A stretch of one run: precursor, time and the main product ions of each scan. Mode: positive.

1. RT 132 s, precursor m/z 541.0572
534.9156 ... 3.7 / 500.9930 ... 3.8 / 494.9388 ... 3.1 / 493.9995 ... 3.4 / 488.9616 ... 3.8 / 471.8698 ... 3.4 / 468.1453 ... 4.2 / 454.4778 ... 5.4 / 438.0851 ... 3.1 / 435.4944 ... 5.9 / 416.2959 ... 5.2 / 403.0099 ... 3.4 / 401.0408 ... 3.4 / 392.0064 ... 3.1 / 381.9927 ... 3.1 / 381.6618 ... 3.5 / 379.0532 ... 3.4 / 371.0815 ... 3.4 / 368.4565 ... 4.7 / 362.9570 ... 3.4 / 326.9851 ... 4.2 / 273.0280 ... 6.6 / 272.0363 ... 21.3 / 271.1073 ... 3.7 / 271.0301 ... 100.0 / 270.9824 ... 4.8 / 215.1377 ... 3.2 / 157.0218 ... 4.1 / 156.0134 ... 35.3 / 152.9716 ... 4.4 / 116.0312 ... 3.4 / 75.0689 ... 3.1

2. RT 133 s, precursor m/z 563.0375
540.4536 ... 3.7 / 538.8386 ... 3.4 / 523.1201 ... 3.4 / 515.4489 ... 5.4 / 499.1665 ... 4.6 / 499.0358 ... 4.9 / 481.4657 ... 3.3 / 478.7754 ... 3.6 / 469.4891 ... 4.0 / 468.0334 ... 3.9 / 467.5145 ... 3.3 / 448.9122 ... 3.6 / 422.1775 ... 3.4 / 415.0287 ... 3.3 / 392.7874 ... 3.7 / 383.9467 ... 4.9 / 364.9896 ... 3.3 / 363.6609 ... 3.4 / 363.0048 ... 10.4 / 350.9356 ... 4.9 / 345.0051 ... 3.4 / 337.2860 ... 3.6 / 333.3611 ... 3.6 / 311.0230 ... 9.8 / 295.0045 ... 7.3 / 294.0150 ... 27.1 / 293.1409 ... 3.9 / 293.0160 ... 100.0 / 290.0178 ... 7.0 / 273.0247 ... 5.8 / 272.0346 ... 3.4 / 271.0269 ... 8.3 / 207.0548 ... 4.2 / 198.0987 ... 3.4 / 156.0112 ... 3.6 / 131.0353 ... 4.3

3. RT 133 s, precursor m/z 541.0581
539.2197 ... 3.9 / 537.8791 ... 4.1 / 531.2780 ... 6.8 / 511.0123 ... 5.7 / 507.0675 ... 4.1 / 493.9332 ... 4.5 / 490.0945 ... 4.8 / 470.8030 ... 3.8 / 458.1527 ... 4.3 / 444.2169 ... 4.8 / 436.0459 ... 3.8 / 434.1240 ... 5.0 / 432.1492 ... 3.8 / 427.4951 ... 5.7 / 389.0655 ... 4.7 / 386.1179 ... 4.5 / 381.0302 ... 6.5 / 372.4509 ... 3.9 / 353.0660 ... 4.7 / 345.0041 ... 3.8 / 333.0213 ... 5.6 / 329.1888 ... 3.9 / 312.9500 ... 4.7 / 273.0324 ... 9.0 / 272.0300 ... 4.8 / 271.0303 ... 100.0 / 270.9792 ... 11.8 / 253.9915 ... 4.1 / 222.0988 ... 4.3 / 216.1447 ... 5.2 / 157.1308 ... 3.9 / 157.0138 ... 5.9 / 156.0375 ... 4.5 / 156.0106 ... 42.4 / 116.0269 ... 6.6 / 108.0476 ... 6.6

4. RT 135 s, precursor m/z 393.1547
393.1497 ... 100.0 / 375.1443 ... 8.3 / 369.1976 ... 8.6 / 362.4203 ... 6.2 / 349.0163 ... 9.3 / 344.9890 ... 6.9 / 343.1061 ... 6.0 / 342.2979 ... 6.4 / 340.9178 ... 8.1 / 317.9972 ... 8.1 / 311.9451 ... 6.2 / 309.9207 ... 6.2 / 301.1048 ... 15.7 / 300.8011 ... 6.0 / 300.1013 ... 33.6 / 290.0145 ... 6.2 / 275.0034 ... 8.8 / 274.9521 ... 6.0 / 272.1148 ... 12.4 / 247.0896 ... 6.2 / 246.1066 ... 8.1 / 240.0875 ... 38.3 / 237.1092 ... 6.0 / 231.1083 ... 6.4 / 230.1019 ... 12.9 / 227.0561 ... 6.0 / 217.0924 ... 6.7 / 216.0856 ... 61.2 / 202.0716 ... 9.0 / 201.0681 ... 18.3 / 193.1918 ... 10.5 / 176.0391 ... 6.4 / 165.0418 ... 7.4 / 155.0735 ... 10.0 / 111.1160 ... 7.1 / 88.8943 ... 10.0

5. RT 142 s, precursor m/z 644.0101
644.0056 ... 100.0 / 640.9933 ... 20.9 / 629.4723 ... 12.5 / 609.9622 ... 8.8 / 602.0094 ... 10.8 / 556.8539 ... 11.5 / 550.2233 ... 9.1 / 549.8913 ... 7.4 / 548.6605 ... 5.7 / 535.3214 ... 11.1 / 497.9226 ... 6.4 / 496.2867 ... 7.1 / 495.2949 ... 7.7 / 479.1902 ... 6.7 / 464.4815 ... 7.4 / 460.8897 ... 8.8 / 450.0014 ... 10.1 / 441.3773 ... 9.1 / 418.0012 ... 7.7 / 415.0838 ... 8.8 / 388.8245 ... 7.1 / 388.2206 ... 6.7 / 387.0629 ... 7.4 / 365.0604 ... 15.1 / 360.8639 ... 10.4 / 342.9948 ... 9.4 / 337.0938 ... 6.4 / 287.9400 ... 7.1 / 277.8911 ... 8.4 / 274.1495 ... 10.1 / 254.9702 ... 12.1 / 245.9243 ... 7.1 / 227.0943 ... 7.7 / 207.0879 ... 6.7 / 196.8793 ... 10.8 / 150.0654 ... 8.8

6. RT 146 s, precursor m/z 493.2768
493.2805 ... 100.0 / 491.1259 ... 6.2 / 482.7857 ... 6.9 / 467.2656 ... 6.6 / 466.2667 ... 13.7 / 457.2282 ... 6.4 / 457.0296 ... 6.6 / 452.1857 ... 7.1 / 432.4634 ... 7.8 / 389.1349 ... 6.6 / 381.0043 ... 6.6 / 350.1390 ... 6.2 / 329.1845 ... 6.6 / 327.8996 ... 7.1 / 321.8557 ... 6.4 / 310.9217 ... 6.6 / 303.9795 ... 6.2 / 295.0956 ... 5.7 / 294.0830 ... 7.3 / 292.9401 ... 6.9 / 256.9136 ... 6.2 / 255.0669 ... 5.7 / 251.0708 ... 19.4 / 247.0721 ... 7.1 / 240.1721 ... 16.6 / 225.1105 ... 6.9 / 223.0724 ... 8.3 / 221.1307 ... 5.7 / 215.1711 ... 6.6 / 198.1702 ... 5.9 / 198.1520 ... 6.2 / 158.0941 ... 6.6 / 154.9402 ... 5.9 / 147.0442 ... 10.4 / 137.0708 ... 5.9 / 113.0355 ... 7.6

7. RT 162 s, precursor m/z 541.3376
541.3359 ... 100.0 / 527.3051 ... 5.7 / 522.3213 ... 6.8 / 511.2708 ... 8.3 / 486.0979 ... 7.3 / 485.0723 ... 8.1 / 471.7592 ... 7.0 / 465.0090 ... 6.2 / 458.0049 ... 7.3 / 450.1515 ... 5.7 / 419.4820 ... 6.2 / 419.0182 ... 6.8 / 413.0431 ... 8.3 / 410.9050 ... 8.1 / 409.0902 ... 6.2 / 397.7809 ... 8.6 / 392.0568 ... 6.8 / 375.2820 ... 6.8 / 371.0424 ... 5.5 / 365.1318 ... 5.5 / 289.0708 ... 6.8 / 277.1901 ... 14.6 / 273.0147 ... 6.8 / 263.0833 ... 5.5 / 261.1404 ... 10.9 / 228.9034 ... 6.2 / 217.0572 ... 7.3 / 209.1255 ... 6.8 / 209.0181 ... 7.3 / 207.1217 ... 7.3 / 171.1493 ... 16.6 / 159.0469 ... 7.5 / 127.0382 ... 7.0 / 112.1091 ... 6.8 / 100.0766 ... 23.6 / 98.9888 ... 5.5

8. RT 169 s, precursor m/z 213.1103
213.1090 ... 100.0 / 200.0201 ... 8.8 / 191.0738 ... 10.4 / 190.1116 ... 8.4 / 185.0181 ... 12.1 / 179.9411 ... 5.7 / 179.0219 ... 8.1 / 169.9292 ... 11.5 / 168.0409 ... 11.1 / 164.0535 ... 10.8 / 162.0059 ... 5.7 / 156.0744 ... 8.4 / 153.0565 ... 6.4 / 149.9390 ... 6.4 / 143.9929 ... 6.4 / 140.0333 ... 8.4 / 109.0978 ... 5.4 / 107.0943 ... 7.7 / 84.9626 ... 12.5

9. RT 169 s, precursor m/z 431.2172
431.2226 ... 100.0 / 429.2688 ... 8.7 / 429.2347 ... 22.1 / 411.1022 ... 8.5 / 390.9686 ... 9.4 / 386.1076 ... 7.8 / 379.9510 ... 6.0 / 376.2116 ... 6.0 / 375.9038 ... 6.0 / 368.7003 ... 7.6 / 315.0116 ... 6.7 / 307.1866 ... 9.4 / 300.8716 ... 6.9 / 299.0975 ... 7.6 / 289.9499 ... 6.2 / 278.0194 ... 6.4 / 271.1398 ... 6.2 / 267.1762 ... 12.4 / 259.1254 ... 6.2 / 257.1576 ... 6.4 / 253.1518 ... 12.2 / 252.9608 ... 10.3 / 251.1432 ... 11.3 / 251.0793 ... 6.4 / 236.1329 ... 15.9 / 231.1676 ... 9.7 / 223.9859 ... 6.2 / 199.0694 ... 6.0 / 193.0960 ... 6.0 / 165.0536 ... 9.4 / 151.0719 ... 6.9 / 144.0649 ... 6.9 / 137.0606 ... 13.8 / 137.0056 ... 6.9 / 123.0411 ... 6.7 / 122.0336 ... 7.1

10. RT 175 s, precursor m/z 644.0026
642.3766 ... 76.2 / 618.0385 ... 57.1 / 602.0167 ... 100.0 / 569.0515 ... 59.5 / 556.8860 ... 54.8 / 555.7527 ... 71.4 / 530.9752 ... 66.7 / 530.1227 ... 52.4 / 526.1860 ... 66.7 / 513.7843 ... 52.4 / 501.9851 ... 52.4 / 483.4937 ... 50.0 / 477.4089 ... 69.1 / 475.3205 ... 52.4 / 459.7962 ... 61.9 / 455.2464 ... 52.4 / 438.4342 ... 57.1 / 405.1158 ... 47.6 / 360.8741 ... 57.1 / 353.9317 ... 66.7 / 352.9789 ... 47.6 / 351.0603 ... 50.0 / 339.9931 ... 73.8 / 335.0650 ... 52.4 / 325.1432 ... 47.6 / 293.1194 ... 52.4 / 278.1951 ... 47.6 / 250.0873 ... 85.7 / 231.0095 ... 85.7 / 229.0746 ... 47.6 / 228.9067 ... 71.4 / 214.1281 ... 45.2 / 213.0926 ... 45.2 / 213.0011 ... 52.4 / 174.9893 ... 73.8 / 173.1377 ... 52.4

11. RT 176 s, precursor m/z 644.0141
644.0139 ... 100.0 / 641.3212 ... 11.0 / 622.0750 ... 7.5 / 614.4413 ... 6.9 / 575.4736 ... 6.4 / 571.4945 ... 6.6 / 567.0563 ... 9.1 / 565.1014 ... 6.6 / 548.0814 ... 6.6 / 536.3997 ... 7.2 / 527.8853 ... 8.8 / 493.4435 ... 6.6 / 480.3406 ... 8.8 / 475.8653 ... 9.9 / 475.2247 ... 6.6 / 449.1267 ... 7.5 / 440.1702 ... 7.5 / 418.8066 ... 7.2 / 416.0538 ... 6.4 / 403.1843 ... 6.4 / 398.9243 ... 6.6 / 355.1602 ... 10.8 / 348.1212 ... 6.6 / 343.1525 ... 6.4 / 339.2312 ... 6.6 / 301.1152 ... 10.2 / 291.1396 ... 6.4 / 282.9563 ... 8.0 / 265.9358 ... 11.0 / 256.9682 ... 7.2 / 225.0758 ... 6.6 / 201.0922 ... 7.2 / 187.1456 ... 7.2 / 185.9515 ... 8.0 / 179.0404 ... 6.6 / 174.0277 ... 7.2

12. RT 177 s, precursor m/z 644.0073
644.0104 ... 100.0 / 642.2614 ... 8.5 / 642.1165 ... 8.2 / 640.9941 ... 11.3 / 588.3472 ... 8.0 / 585.2668 ... 6.4 / 580.9042 ... 6.4 / 579.9044 ... 7.0 / 559.8096 ... 7.2 / 556.5507 ... 9.8 / 554.3806 ... 6.2 / 552.5995 ... 6.7 / 544.5233 ... 7.5 / 544.1023 ... 7.2 / 528.1385 ... 8.0 / 524.2658 ... 7.0 / 524.1678 ... 8.0 / 502.7255 ... 10.3 / 501.9597 ... 7.2 / 497.5012 ... 13.4 / 487.8965 ... 6.4 / 468.7643 ... 6.4 / 457.7270 ... 7.7 / 442.8577 ... 6.2 / 430.2505 ... 8.2 / 396.0882 ... 8.8 / 357.1483 ... 6.2 / 356.9548 ... 7.2 / 347.2065 ... 8.2 / 324.7624 ... 6.2 / 314.9815 ... 14.4 / 314.0999 ... 6.7 / 314.0647 ... 6.2 / 255.1294 ... 6.7 / 250.9436 ... 6.4 / 214.0846 ... 6.4

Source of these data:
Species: Homo sapiens
MS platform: impact
Study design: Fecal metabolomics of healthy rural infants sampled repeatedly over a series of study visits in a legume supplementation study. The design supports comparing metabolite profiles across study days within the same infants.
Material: feces
Clinical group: healthy
Time: day 0
Extract: ethanol-water (9:1)
Method: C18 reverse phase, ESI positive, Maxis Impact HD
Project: Malawi Legume Study
Keywords: Stool, metabolomics
